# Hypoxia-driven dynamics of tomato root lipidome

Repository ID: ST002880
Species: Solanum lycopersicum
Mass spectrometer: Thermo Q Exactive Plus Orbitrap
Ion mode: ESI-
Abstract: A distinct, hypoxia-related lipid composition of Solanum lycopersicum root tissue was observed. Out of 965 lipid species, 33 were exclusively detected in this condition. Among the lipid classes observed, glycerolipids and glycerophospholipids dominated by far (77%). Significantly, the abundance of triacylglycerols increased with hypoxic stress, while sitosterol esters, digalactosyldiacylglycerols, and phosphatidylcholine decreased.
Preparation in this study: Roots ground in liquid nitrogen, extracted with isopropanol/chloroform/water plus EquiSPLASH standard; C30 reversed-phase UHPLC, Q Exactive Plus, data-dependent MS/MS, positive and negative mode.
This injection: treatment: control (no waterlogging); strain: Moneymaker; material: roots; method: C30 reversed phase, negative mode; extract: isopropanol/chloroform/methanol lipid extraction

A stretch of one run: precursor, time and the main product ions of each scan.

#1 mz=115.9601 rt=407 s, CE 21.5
(99.924,100)

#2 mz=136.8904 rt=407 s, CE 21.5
(93.033,7); (93.044,3); (136.891,100)

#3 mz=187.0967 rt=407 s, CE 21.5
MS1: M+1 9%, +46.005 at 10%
(98.938,5); (99.924,12); (113.925,10); (125.096,35); (140.887,4); (142.897,8); (142.928,5); (143.898,8); (158.892,11); (159.893,11); (187.097,100)

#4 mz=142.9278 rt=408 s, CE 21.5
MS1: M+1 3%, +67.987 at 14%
(71.112,23); (78.581,5); (98.938,25); (113.925,100)

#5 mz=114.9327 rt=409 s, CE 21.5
(68.994,13); (71.044,10); (71.048,4); (97.930,10); (99.924,63); (114.933,100)

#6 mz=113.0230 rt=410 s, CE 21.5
(68.994,100)

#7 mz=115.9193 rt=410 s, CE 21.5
(70.221,2); (70.225,1); (99.924,11); (115.919,100)

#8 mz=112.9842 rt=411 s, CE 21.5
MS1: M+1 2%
(68.994,100); (112.984,10)

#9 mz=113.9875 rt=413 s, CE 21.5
(68.994,100); (69.998,83); (97.930,30); (113.987,13)

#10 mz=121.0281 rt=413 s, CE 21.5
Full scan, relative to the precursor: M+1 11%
(60.010,4); (70.945,4); (121.028,100)

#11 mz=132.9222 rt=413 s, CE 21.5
(100.932,6); (115.919,100); (116.919,5); (132.922,22)

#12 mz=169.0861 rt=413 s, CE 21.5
(71.049,7); (80.077,7); (125.096,100); (126.099,9); (141.090,7); (169.086,41)

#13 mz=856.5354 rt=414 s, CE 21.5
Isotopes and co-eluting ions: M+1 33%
(59.916,8); (160.969,8); (162.885,9); (209.924,7); (239.976,8); (272.818,9); (277.218,11); (279.233,100); (279.261,11); (291.196,50); (293.212,18); (305.213,11); (504.314,12); (778.502,30); (792.512,9); (796.509,13)

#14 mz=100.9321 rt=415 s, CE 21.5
(99.924,40); (100.895,1); (100.902,1); (100.925,45); (100.932,100)

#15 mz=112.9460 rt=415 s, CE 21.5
(68.994,100)

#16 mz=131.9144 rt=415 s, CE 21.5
(99.924,13); (100.932,6); (115.919,100)

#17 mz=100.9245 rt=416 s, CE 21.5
(58.086,1); (100.925,100)

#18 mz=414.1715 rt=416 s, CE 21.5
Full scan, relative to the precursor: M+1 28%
(60.090,12); (99.924,58); (100.933,14); (115.919,25); (144.922,47); (190.141,14); (231.202,16); (369.172,100)

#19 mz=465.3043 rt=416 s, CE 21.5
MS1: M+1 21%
(51.701,5); (55.563,3); (70.605,3); (71.219,2); (71.224,11); (71.228,5); (79.446,3); (91.560,2); (96.695,3); (149.149,3); (226.068,3); (465.304,100)

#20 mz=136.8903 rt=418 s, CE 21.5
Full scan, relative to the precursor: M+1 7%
(76.100,3); (93.033,6); (93.044,4); (136.890,100)

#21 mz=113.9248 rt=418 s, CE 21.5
(68.994,40); (69.998,36); (70.934,9); (71.024,2); (72.953,1); (97.930,10); (113.925,100)

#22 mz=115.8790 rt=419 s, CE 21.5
(70.915,5); (70.919,12); (99.924,100)

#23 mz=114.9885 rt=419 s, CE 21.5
(68.994,17); (71.048,3); (97.930,9); (99.924,100)

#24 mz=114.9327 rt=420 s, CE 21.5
(68.994,17); (71.022,2); (97.930,11); (99.924,74); (114.933,100)

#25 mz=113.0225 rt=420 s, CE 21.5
(68.994,100)

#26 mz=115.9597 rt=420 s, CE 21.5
(70.413,21); (99.924,100)

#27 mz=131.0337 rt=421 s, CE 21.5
(67.910,7); (71.045,42); (85.064,12); (87.044,28); (98.938,9); (99.924,57); (113.925,100); (131.034,10)

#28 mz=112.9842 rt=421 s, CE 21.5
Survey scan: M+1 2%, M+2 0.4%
(68.994,100); (112.984,10)

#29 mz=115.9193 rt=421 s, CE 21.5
(99.924,11); (115.919,100)

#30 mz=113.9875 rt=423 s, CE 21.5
(59.930,5); (68.994,100); (69.998,80); (86.923,4); (97.930,31); (113.987,21)
